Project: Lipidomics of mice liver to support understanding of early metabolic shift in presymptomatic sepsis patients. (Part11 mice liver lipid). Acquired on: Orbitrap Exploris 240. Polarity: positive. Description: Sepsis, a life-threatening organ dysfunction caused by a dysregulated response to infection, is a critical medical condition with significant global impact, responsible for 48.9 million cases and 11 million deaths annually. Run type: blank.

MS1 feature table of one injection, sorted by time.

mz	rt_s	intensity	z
923.746	1001	1.7e5	1
871.715	1001	1.5e5	1
918.849	1001	1.1e5	1
535.335	1001	7.5e4	-
1101.314	1001	6.0e4	-
956.709	1001	6.0e4	-
991.735	1001	5.4e4	-
1090.740	1001	5.3e4	-
723.583	1001	5.2e4	-
953.582	1001	4.9e4	-
930.847	1002	8.2e4	1
833.607	1002	6.6e4	-
604.456	1002	6.5e4	-
469.393	1002	6.3e4	-
1130.333	1002	4.9e4	-
551.346	1002	4.6e4	-
491.309	1003	5.7e4	-
983.712	1003	5.1e4	-
408.919	1003	5.6e4	-
496.384	1004	4.9e4	-
776.574	1005	8.0e4	-
791.588	1005	6.9e4	-
832.607	1005	6.7e4	-
477.301	1005	5.7e4	-
1042.770	1005	5.5e4	-
779.578	1005	4.9e4	-
327.008	1005	5.9e4	-
875.318	1005	4.9e4	-
603.453	1005	4.7e4	-
597.224	1005	4.5e4	-
859.714	1006	9.4e4	1
965.714	1006	5.7e4	-
843.741	1007	1.9e5	1
674.504	1007	6.2e4	-
703.215	1007	5.1e4	-
855.971	1007	5.0e4	-
895.332	1007	4.6e4	-
636.980	1008	7.2e4	-
450.415	1008	6.0e4	-
869.756	1008	5.4e4	-
1072.294	1008	5.4e4	-
661.495	1009	1.0e5	-
920.863	1009	9.1e4	-
895.000	1009	8.1e4	-
710.520	1009	7.2e4	-
775.564	1009	6.9e4	-
607.959	1009	6.3e4	-
799.589	1009	6.2e4	-
721.205	1010	1.3e5	-
908.551	1010	1.2e5	-
864.801	1010	1.1e5	-
788.577	1010	8.9e4	-
753.560	1010	8.9e4	-
985.729	1010	7.8e4	-
788.681	1010	7.4e4	-
859.628	1010	7.3e4	-
584.358	1010	6.4e4	-
993.742	1010	6.1e4	-
521.829	1010	5.9e4	-
608.385	1010	5.7e4	-
1021.701	1010	5.3e4	-
601.374	1010	5.2e4	-
835.617	1010	4.8e4	-
558.422	1010	1.7e5	-
892.542	1010	1.5e5	-
644.495	1010	1.0e5	-
810.755	1010	1.0e5	-
464.374	1010	9.6e4	-
820.602	1010	9.4e4	-
391.284	1010	9.3e4	-
584.438	1010	9.0e4	-
350.254	1010	8.8e4	-
659.481	1010	8.1e4	-
280.890	1010	8.1e4	-
679.627	1010	7.7e4	-
743.678	1010	7.2e4	-
914.347	1010	6.8e4	-
702.015	1010	5.8e4	-
229.180	1010	5.4e4	-
299.062	1010	5.3e4	-
865.528	1010	4.7e4	-
615.454	1010	4.6e4	-
717.725	1011	1.7e5	-
674.672	1011	1.5e5	-
533.280	1011	1.4e5	1
403.353	1011	1.3e5	-
767.562	1011	1.3e5	-
408.368	1011	1.3e5	-
731.740	1011	1.2e5	-
623.804	1011	1.2e5	3
797.929	1011	1.1e5	3
346.880	1011	9.7e4	-
1353.247	1011	9.5e4	-
1043.273	1011	8.4e4	-
791.743	1011	8.3e4	-
585.443	1011	7.2e4	-
576.535	1011	7.2e4	-
946.880	1011	7.1e4	-
363.310	1011	6.8e4	-
425.364	1011	6.8e4	-
927.689	1011	6.7e4	-
441.887	1011	6.2e4	-
309.227	1011	6.1e4	-
339.345	1011	5.5e4	-
732.446	1011	5.5e4	-
497.424	1011	5.4e4	-
372.184	1011	5.1e4	-
437.875	1011	5.0e4	-
760.225	1012	1.1e5	-
933.692	1012	1.0e5	-
628.385	1012	8.3e4	-
787.077	1012	7.5e4	-
1063.785	1012	7.4e4	-
665.460	1012	7.1e4	-
875.987	1012	6.6e4	-
565.567	1012	6.6e4	-
683.601	1012	6.6e4	-
498.452	1012	6.4e4	-
740.885	1012	6.3e4	-
792.576	1012	6.3e4	-
611.185	1012	6.1e4	-
750.217	1012	5.5e4	-
690.499	1012	1.0e5	-
646.738	1012	6.2e4	-
301.148	1012	5.9e4	-
702.214	1012	5.9e4	-
492.405	1012	5.6e4	-
557.348	1012	5.4e4	-
550.843	1012	5.1e4	-
236.168	1012	4.8e4	-
869.647	1013	7.4e4	-
1014.252	1013	7.2e4	-
784.573	1013	6.3e4	-
1042.769	1013	6.0e4	-
491.309	1013	5.1e4	-
469.296	1014	6.1e4	-
675.507	1014	5.9e4	-
636.980	1014	5.3e4	-
672.527	1014	5.3e4	-
762.560	1015	7.3e4	-
477.301	1016	5.5e4	-
873.730	1016	1.9e5	1
909.789	1016	1.0e5	1
701.860	1016	8.1e4	-
960.894	1016	7.7e4	1
920.864	1016	6.1e4	-
499.816	1016	6.0e4	-
925.761	1016	5.6e4	-
904.832	1017	1.7e5	1
934.878	1017	1.7e5	1
883.773	1017	1.5e5	1
899.746	1017	1.0e5	-
696.846	1017	7.2e4	-
898.667	1017	6.4e4	-
705.520	1017	4.9e4	-
1076.764	1017	4.9e4	-
1071.790	1017	4.8e4	-
549.918	1017	4.8e4	-
291.253	1017	4.7e4	-
777.235	1018	8.7e4	-
786.576	1018	5.6e4	-
796.584	1018	5.2e4	-
404.389	1018	4.7e4	-
732.446	1018	4.6e4	-
579.361	1018	4.5e4	-
991.734	1019	5.9e4	-
760.059	1019	5.6e4	-
728.535	1019	5.6e4	-
809.594	1019	5.0e4	-
466.374	1019	4.8e4	-
661.495	1020	6.2e4	-
595.372	1020	5.2e4	-
746.559	1020	1.0e5	-
749.550	1020	8.4e4	-
765.574	1020	7.2e4	-
1013.748	1020	6.8e4	-
726.532	1020	6.8e4	-
631.393	1020	6.5e4	-
573.360	1020	5.9e4	-
1100.814	1020	5.1e4	-
587.868	1020	5.0e4	-
624.847	1020	4.7e4	-
798.926	1021	6.6e4	-
894.661	1021	5.6e4	-
229.180	1021	4.9e4	-
834.615	1021	4.7e4	-
836.622	1022	1.0e5	-
956.708	1022	7.6e4	-
557.348	1022	6.9e4	-
436.400	1022	5.0e4	-
911.662	1022	5.0e4	-
494.441	1022	4.8e4	-
226.180	1022	4.8e4	-
894.999	1023	6.7e4	-
855.971	1023	5.8e4	-
791.914	1023	5.1e4	-
537.535	1023	4.9e4	-
1130.335	1023	4.9e4	-
866.818	1024	1.3e5	1
757.556	1024	7.2e4	-
871.773	1024	8.9e4	1
847.617	1024	7.1e4	-
775.689	1024	5.8e4	-
981.597	1024	4.8e4	-
923.882	1025	6.6e4	-
413.266	1025	5.5e4	-
363.311	1025	4.6e4	-
796.581	1026	7.3e4	-
891.650	1026	5.8e4	-
808.593	1026	5.6e4	-
496.384	1026	4.6e4	-
1043.772	1026	6.1e4	-
692.836	1026	5.5e4	-
780.572	1026	5.5e4	-
837.619	1026	5.3e4	-
799.590	1027	7.9e4	-
663.167	1027	7.1e4	-
550.843	1027	5.5e4	-
1071.791	1027	5.4e4	2
573.440	1027	5.1e4	-
607.960	1027	5.1e4	-
340.931	1027	4.9e4	-
585.109	1027	4.9e4	-
769.564	1027	4.5e4	-
701.409	1028	5.7e4	-
768.561	1028	5.3e4	-
691.505	1028	5.5e4	-
875.318	1028	5.1e4	-
806.592	1029	8.1e4	-
759.672	1029	7.8e4	-
746.045	1029	6.1e4	-
719.534	1029	5.5e4	-
617.385	1029	4.6e4	-
1024.620	1029	4.6e4	-
856.636	1030	8.2e4	-
782.581	1030	7.9e4	-
914.347	1030	7.9e4	-
775.066	1030	5.5e4	-
372.184	1030	4.8e4	-
705.521	1030	6.5e4	-
714.528	1030	6.3e4	-
516.374	1030	4.6e4	-
573.359	1031	7.4e4	-
735.538	1031	6.7e4	-
535.335	1031	5.6e4	-
901.763	1031	1.5e5	1
922.880	1031	1.0e5	1
835.617	1031	5.9e4	-
864.638	1031	5.9e4	-
793.580	1031	5.6e4	-
703.214	1031	4.8e4	-
718.531	1032	9.0e4	-
840.625	1032	6.1e4	-
623.804	1033	8.3e4	-
909.867	1033	6.4e4	-
962.911	1033	6.2e4	-
723.582	1033	5.7e4	-
406.389	1033	5.0e4	-
675.509	1033	4.9e4	-
794.582	1033	4.8e4	-
907.851	1033	8.0e4	-
906.848	1033	7.6e4	-
965.714	1033	6.4e4	-
832.239	1033	5.7e4	-
809.594	1033	4.9e4	-
551.346	1034	5.3e4	-
1063.784	1034	4.6e4	-
788.577	1035	6.8e4	-
631.393	1035	5.6e4	-
914.680	1036	6.8e4	-
900.807	1036	6.4e4	-
299.062	1036	5.2e4	-
801.587	1036	4.8e4	-
777.235	1037	7.0e4	-
585.477	1037	4.8e4	-
894.848	1037	1.1e5	1
601.374	1037	5.0e4	-
464.431	1037	4.7e4	-
745.879	1037	4.7e4	-
832.607	1038	8.2e4	-
791.913	1038	6.9e4	-
765.061	1038	5.8e4	-
695.523	1038	5.6e4	-
865.530	1038	5.3e4	-
573.854	1038	4.7e4	-
732.446	1038	4.5e4	-
869.647	1039	7.8e4	-
1043.773	1039	6.1e4	-
972.720	1039	5.7e4	-
731.036	1039	5.0e4	-
991.733	1039	4.7e4	-
1024.621	1039	4.6e4	-
848.628	1039	7.3e4	-
743.546	1039	7.3e4	-
950.910	1039	6.7e4	-
786.577	1040	9.2e4	-
794.581	1040	6.8e4	-
779.577	1040	5.6e4	-
298.347	1040	5.2e4	-
909.556	1040	5.2e4	-
559.424	1040	5.1e4	-
895.334	1040	4.9e4	-
700.519	1040	4.8e4	-
521.328	1041	1.1e5	-
796.582	1041	8.3e4	-
898.667	1041	6.1e4	-
710.520	1041	5.9e4	-
579.362	1041	5.3e4	-
743.677	1041	5.1e4	-
894.662	1041	6.5e4	3
780.571	1041	6.3e4	-
799.587	1041	5.8e4	-
755.553	1041	5.8e4	-
604.456	1042	6.8e4	-
849.631	1042	6.2e4	-
1021.701	1042	4.6e4	-
521.829	1043	7.4e4	-
691.507	1043	6.4e4	-
705.519	1043	5.5e4	-
466.374	1043	5.3e4	-
1034.822	1043	4.9e4	-
749.548	1043	8.5e4	-
770.565	1043	6.7e4	-
953.042	1043	6.2e4	-
861.631	1043	5.6e4	-
236.167	1043	5.1e4	-
541.450	1043	5.1e4	-
497.424	1043	4.6e4	-
791.588	1044	7.3e4	-
1042.770	1044	5.8e4	-
797.080	1044	5.4e4	-
769.564	1044	5.3e4	-
624.847	1044	5.1e4	-
699.516	1045	5.4e4	-
584.359	1045	4.6e4	-
801.587	1045	8.1e4	-
920.557	1045	5.3e4	-
208.891	1045	4.5e4	-
913.820	1046	1.7e5	1
936.895	1046	8.9e4	-
934.879	1046	7.7e4	-
929.793	1046	7.6e4	1
1071.792	1046	5.1e4	-
535.335	1046	4.6e4	-
964.926	1047	1.9e5	1
950.910	1047	9.1e4	1
834.614	1047	6.9e4	-
1048.802	1047	6.3e4	-
750.557	1047	1.3e5	-
757.555	1047	7.1e4	-
755.554	1047	6.9e4	-
529.414	1047	5.0e4	-
631.895	1048	4.6e4	-
914.680	1049	7.3e4	-
775.565	1049	6.7e4	-
991.734	1049	6.2e4	-
934.029	1049	5.9e4	-
682.515	1049	5.6e4	-
836.621	1049	5.6e4	-
551.346	1049	5.6e4	-
768.563	1049	7.1e4	-
792.575	1049	6.3e4	-
585.109	1050	5.8e4	-
898.668	1050	5.6e4	-
789.244	1050	5.5e4	-
978.941	1051	8.9e4	-
956.710	1051	6.5e4	-
808.593	1051	6.0e4	-
855.970	1051	5.4e4	-
972.388	1051	4.9e4	-
755.553	1051	6.1e4	-
911.666	1051	5.9e4	-
965.715	1051	5.7e4	-
1130.335	1051	5.3e4	-
372.184	1051	4.9e4	-
922.879	1052	1.3e5	1
818.276	1052	7.5e4	-
927.835	1052	7.2e4	-
701.409	1052	6.3e4	-
1042.770	1052	5.6e4	-
534.283	1052	4.9e4	-
731.035	1052	4.8e4	-
837.620	1052	4.6e4	-
771.567	1052	4.9e4	-
617.385	1052	4.9e4	-
756.556	1053	6.2e4	-
658.478	1053	5.8e4	-
765.062	1054	7.9e4	-
491.309	1054	6.4e4	-
875.986	1054	6.2e4	-
823.604	1054	4.8e4	-
436.400	1054	4.8e4	-
710.520	1054	6.3e4	-
848.628	1054	5.5e4	-
238.099	1054	5.4e4	-
777.236	1054	5.0e4	-
702.213	1055	5.3e4	-
767.562	1055	5.2e4	-
719.290	1055	5.2e4	-
905.660	1055	5.2e4	-
